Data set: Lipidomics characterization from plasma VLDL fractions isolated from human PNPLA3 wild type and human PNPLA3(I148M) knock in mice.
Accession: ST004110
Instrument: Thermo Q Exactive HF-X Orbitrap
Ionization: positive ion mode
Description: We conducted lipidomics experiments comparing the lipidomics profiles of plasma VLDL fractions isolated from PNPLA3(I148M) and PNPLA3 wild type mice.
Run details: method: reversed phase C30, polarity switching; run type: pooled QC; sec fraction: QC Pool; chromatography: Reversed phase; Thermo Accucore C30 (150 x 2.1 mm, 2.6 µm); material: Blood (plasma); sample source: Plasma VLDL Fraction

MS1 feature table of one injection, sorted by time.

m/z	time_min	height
455.377	12.40	2.1e5
276.166	12.40	1.8e5
729.591	12.41	6.2e5
288.253	12.41	3.1e5
774.253	12.41	2.7e5
227.100	12.41	2.0e5
739.599	12.41	6.5e5
240.180	12.41	3.3e5
235.130	12.41	2.2e5
229.166	12.41	2.1e5
215.079	12.41	1.8e5
776.251	12.42	2.4e5
730.594	12.43	3.2e5
775.253	12.43	2.2e5
330.031	12.45	1.8e5
227.186	12.45	1.8e5
705.637	12.46	3.0e5
255.106	12.49	1.9e5
786.504	12.49	1.8e5
333.188	12.51	2.1e5
241.202	12.51	1.8e5
250.177	12.52	4.8e5
858.599	12.52	3.4e5
726.610	12.52	2.0e5
393.320	12.52	2.0e5
290.182	12.52	1.9e5
325.161	12.52	1.9e5
422.383	12.53	2.8e5
415.302	12.53	2.2e5
296.045	12.54	1.9e5
410.761	12.55	4.4e5
739.571	12.55	4.2e5
430.380	12.55	3.1e5
794.061	12.56	6.2e5
791.541	12.56	3.8e5
785.686	12.56	2.9e5
820.524	12.56	2.5e5
242.034	12.56	2.2e5
549.481	12.56	1.9e5
783.504	12.57	4.5e5
872.538	12.57	3.8e5
201.159	12.57	2.1e5
232.154	12.57	2.0e5
214.180	12.57	1.8e5
940.527	12.57	2.9e5
388.254	12.57	2.4e5
866.521	12.57	2.4e5
700.572	12.57	2.3e5
801.544	12.57	2.2e5
255.181	12.57	2.2e5
805.052	12.58	5.0e5
761.688	12.58	2.6e5
782.959	12.58	2.2e5
826.607	12.58	2.2e5
261.131	12.58	1.9e5
790.585	12.58	1.8e5
241.129	12.58	1.8e5
793.560	12.59	4.5e5
786.684	12.59	3.6e5
306.272	12.59	2.2e5
506.512	12.59	1.8e5
791.689	12.59	1.8e5
782.163	12.60	2.3e5
659.513	12.61	2.2e5
277.140	12.61	2.0e5
751.633	12.62	3.1e5
319.172	12.62	1.9e5
313.161	12.62	1.8e5
341.266	12.62	1.8e5
680.578	12.63	3.4e5
722.589	12.63	2.9e5
310.235	12.63	1.9e5
831.570	12.64	3.5e5
341.193	12.64	2.0e5
812.598	12.64	1.8e5
721.585	12.68	5.8e5
202.142	12.68	2.3e5
213.098	12.69	2.0e5
253.202	12.69	2.1e5
513.419	12.69	1.8e5
769.691	12.70	1.9e5
443.334	12.72	2.0e5
359.167	12.73	2.1e5
821.587	12.76	4.1e5
466.405	12.76	3.2e5
232.112	12.76	2.4e5
761.685	12.76	2.3e5
204.117	12.76	2.1e5
842.521	12.77	3.6e5
399.263	12.77	2.9e5
848.538	12.78	5.8e5
802.605	12.78	5.2e5
778.546	12.78	2.8e5
782.057	12.78	2.7e5
719.649	12.78	2.4e5
916.527	12.79	3.5e5
1160.335	12.79	3.4e5
1159.330	12.79	2.7e5
265.003	12.79	1.8e5
398.761	12.80	6.1e5
